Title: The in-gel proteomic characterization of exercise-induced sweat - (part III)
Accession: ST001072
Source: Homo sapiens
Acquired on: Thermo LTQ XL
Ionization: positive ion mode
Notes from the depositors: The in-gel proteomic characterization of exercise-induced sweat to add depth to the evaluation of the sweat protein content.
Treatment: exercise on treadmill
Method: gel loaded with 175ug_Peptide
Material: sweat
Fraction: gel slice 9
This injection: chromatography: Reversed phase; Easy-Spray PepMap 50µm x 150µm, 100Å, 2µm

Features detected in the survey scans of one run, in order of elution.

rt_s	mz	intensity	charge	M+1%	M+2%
3142	547.303	4.2e3	-	-	-
3142	1201.622	2.7e3	-	-	-
3142	358.066	2.7e3	-	-	-
3142	787.951	2.1e3	-	-	-
3144	1391.229	3.8e3	-	-	-
3147	1016.541	3.4e3	2	117	-
3147	1119.179	2.8e3	-	-	-
3147	364.119	2.0e3	-	-	-
3149	1118.781	4.0e3	-	-	-
3151	1111.338	6.0e3	-	-	-
3151	927.486	3.4e3	-	-	-
3151	431.086	1.8e3	-	-	-
3158	404.312	5.4e3	-	-	-
3158	1113.784	4.7e3	-	-	-
3158	1554.625	2.8e3	-	-	-
3161	503.108	2.8e3	-	-	-
3161	358.066	2.1e3	-	-	-
3162	416.037	2.5e3	-	-	-
3163	1115.582	3.1e3	-	-	-
3163	419.995	2.6e3	-	-	-
3163	370.883	1.8e3	-	-	-
3167	1115.982	6.6e3	-	-	-
3170	880.443	3.6e3	-	-	-
3170	366.140	2.4e3	-	-	-
3174	400.985	3.9e3	-	-	-
3180	441.210	4.4e3	-	-	-
3182	413.267	3.6e3	-	-	-
3185	1143.344	2.8e3	-	-	-
3191	1008.546	4.5e3	-	-	-
3192	1116.383	7.5e3	-	-	-
3192	445.256	4.5e3	-	-	-
3194	418.113	2.7e3	-	-	-
3196	387.253	8.3e3	-	-	-
3196	405.264	7.6e3	-	-	-
3196	449.228	4.3e3	-	-	-
3196	1110.585	4.1e3	-	-	-
3196	1142.846	2.8e3	-	-	-
3202	1115.780	5.8e3	-	-	-
3202	503.108	4.9e3	-	-	-
3202	422.290	4.6e3	-	-	-
3202	1110.837	3.6e3	-	-	-
3204	366.140	3.3e3	-	-	-
3206	409.220	3.2e3	-	-	-
3206	1228.154	2.5e3	-	-	-
3206	845.447	2.1e3	-	-	-
3208	361.026	4.5e3	-	-	-
3213	416.036	1.9e3	-	-	-
3219	441.210	8.9e3	-	-	-
3220	1008.545	3.3e3	-	-	-
3222	479.157	3.0e3	-	-	-
3222	590.326	2.5e3	-	-	-
3226	437.214	4.4e3	-	-	-
3232	360.233	4.8e3	-	-	-
3232	927.318	3.3e3	-	-	-
3233	415.037	7.9e3	-	-	-
3233	434.269	4.4e3	-	-	-
3237	503.108	3.7e3	-	-	-
3237	1202.695	3.4e3	-	-	-
3237	400.985	3.3e3	-	-	-
3239	1178.587	4.8e3	-	-	-
3245	1121.569	3.0e3	-	-	-
3249	1009.047	3.3e3	-	-	-
3249	367.993	2.9e3	-	-	-
3250	427.230	3.1e3	-	-	-
3251	1107.376	3.5e3	-	-	-
3253	379.171	6.1e3	-	-	-
3253	682.865	3.2e3	-	-	-
3256	1115.780	3.3e3	-	-	-
3256	387.253	1.8e3	-	-	-
3260	1113.784	4.2e3	-	-	-
3260	1008.543	3.4e3	-	-	-
3261	425.230	2.6e3	-	-	-
3262	361.026	4.1e3	-	-	-
3263	429.089	8.8e3	-	-	-
3272	1112.381	5.0e3	-	-	-
3280	376.900	7.3e3	-	-	-
3280	447.272	2.9e3	-	-	-
3280	394.301	2.4e3	-	-	-
3281	353.248	4.4e3	-	-	-
3283	1116.583	5.8e3	-	-	-
3283	1390.976	5.0e3	-	-	-
3290	413.266	4.3e3	-	-	-
3290	379.171	4.1e3	-	-	-
3290	351.215	3.5e3	-	-	-
3294	1009.047	3.1e3	-	-	-
3299	353.230	3.7e3	-	-	-
3300	682.859	2.5e3	-	-	-
3302	1115.781	7.1e3	-	-	-
3304	367.993	2.7e3	-	-	-
3304	369.243	2.7e3	-	-	-
3304	414.061	2.6e3	-	-	-
3304	407.204	2.4e3	-	-	-
3307	932.481	3.1e3	-	-	-
3308	405.264	3.5e3	-	-	-
3308	1521.745	3.4e3	-	-	-
3308	992.524	2.8e3	-	-	-
3308	363.109	2.7e3	-	-	-
3313	1144.582	4.4e3	-	-	-
3313	427.245	4.1e3	-	-	-
3315	447.272	2.9e3	-	-	-
3323	1127.614	3.6e3	-	-	-
3325	351.214	2.1e3	-	-	-
3327	1120.565	4.5e3	-	-	-
3327	664.341	3.5e3	-	-	-
3328	980.546	4.5e3	-	-	-
3328	1922.184	2.1e3	-	-	-
3329	758.417	4.3e3	-	-	-
3329	504.318	3.4e3	-	-	-
3329	367.993	2.8e3	-	-	-
3332	1113.782	6.3e3	-	-	-
3332	1109.775	4.1e3	-	-	-
3332	1116.383	4.1e3	-	-	-
3332	1046.570	2.4e3	-	-	-
3333	833.477	4.7e3	-	-	-
3333	682.858	2.3e3	-	-	-
3337	486.283	6.8e3	-	-	-
3339	1201.691	3.0e3	-	-	-
3341	377.139	1.9e3	-	-	-
3344	446.146	4.6e3	-	-	-
3345	437.215	2.4e3	-	-	-
3347	434.159	3.6e3	-	-	-
3347	758.416	3.1e3	-	-	-
3347	367.993	3.1e3	-	-	-
3349	456.141	6.7e3	-	-	-
3349	366.092	3.2e3	-	-	-
3351	779.954	3.3e3	-	-	-
3351	427.245	2.2e3	-	-	-
3355	357.067	4.8e3	-	-	-
3356	1521.798	3.6e3	-	-	-
3357	361.026	3.2e3	-	-	-
3359	1143.094	2.4e3	-	-	-
3361	1115.779	5.1e3	-	-	-
3362	780.372	4.9e3	-	-	-
3365	1112.583	6.4e3	-	-	-
3365	413.266	4.2e3	-	-	-
3369	1521.829	2.9e3	-	-	-
3371	493.172	7.9e3	-	-	-
3372	471.190	5.9e3	-	-	-
3372	503.107	3.0e3	-	-	-
3372	504.318	2.5e3	-	-	-
3373	477.207	4.7e3	-	-	-
3373	1201.693	3.0e3	-	-	-
3376	1116.181	7.1e3	-	-	-
3376	357.148	4.9e3	-	-	-
3376	932.480	3.9e3	-	-	-
3376	371.163	3.4e3	-	-	-
3380	1521.806	4.4e3	-	-	-
3380	645.350	3.4e3	-	-	-
3380	1120.565	3.3e3	1	67	-
3383	400.985	4.9e3	-	-	-
3383	758.417	3.5e3	-	-	-
3385	387.253	7.9e3	-	-	-
3400	437.214	3.2e3	-	-	-
3407	486.253	7.4e3	-	-	-
3416	529.221	5.3e3	-	-	-
3425	493.172	3.4e3	-	-	-
3437	1112.582	7.8e3	-	-	-
3440	505.262	3.9e3	-	-	-
3440	682.847	2.8e3	-	-	-
3443	404.241	3.6e3	-	-	-
3445	438.330	6.3e3	-	-	-
3448	1113.585	3.2e3	-	-	-
3450	1238.603	5.6e3	-	-	-
3450	383.168	3.5e3	-	-	-
3450	489.055	2.5e3	-	-	-
3452	1238.269	7.3e3	-	-	-
3452	1115.980	4.2e3	-	-	-
3452	475.158	3.4e3	-	-	-
3461	373.244	9.1e3	-	-	-
3461	447.272	4.6e3	-	-	-
3461	367.227	4.0e3	-	-	-
3464	1112.984	9.1e3	-	-	-
3465	1113.382	7.4e3	-	-	-
3465	1116.182	4.7e3	-	-	-
3465	367.993	4.0e3	-	-	-
3465	682.863	2.1e3	-	-	-
3482	555.242	8.4e3	-	-	-
3482	409.220	5.5e3	-	-	-
3482	383.204	5.5e3	-	-	-
3482	397.239	5.5e3	-	-	-
3482	425.215	4.0e3	-	-	-
3482	386.254	2.7e3	-	-	-
3491	364.270	7.7e3	-	-	-
3491	450.270	5.5e3	-	-	-
3491	365.194	3.6e3	-	-	-
3509	401.217	6.5e3	-	-	-
3509	397.222	3.7e3	-	-	-
3509	359.261	2.1e3	-	-	-
3517	548.187	6.5e3	-	-	-
3517	832.308	4.5e3	-	-	-
3517	362.254	2.9e3	-	-	-
3535	357.282	5.6e2	-	-	-
3545	367.246	1.7e3	-	-	-
3545	771.450	1.1e3	-	-	-
3555	735.488	9.0e3	-	-	-
3555	779.515	4.5e3	-	-	-
3555	683.397	4.0e3	-	-	-
3555	639.371	3.4e3	1	34	-
3555	727.424	1.9e3	-	-	-
3555	817.471	1.6e3	-	-	-
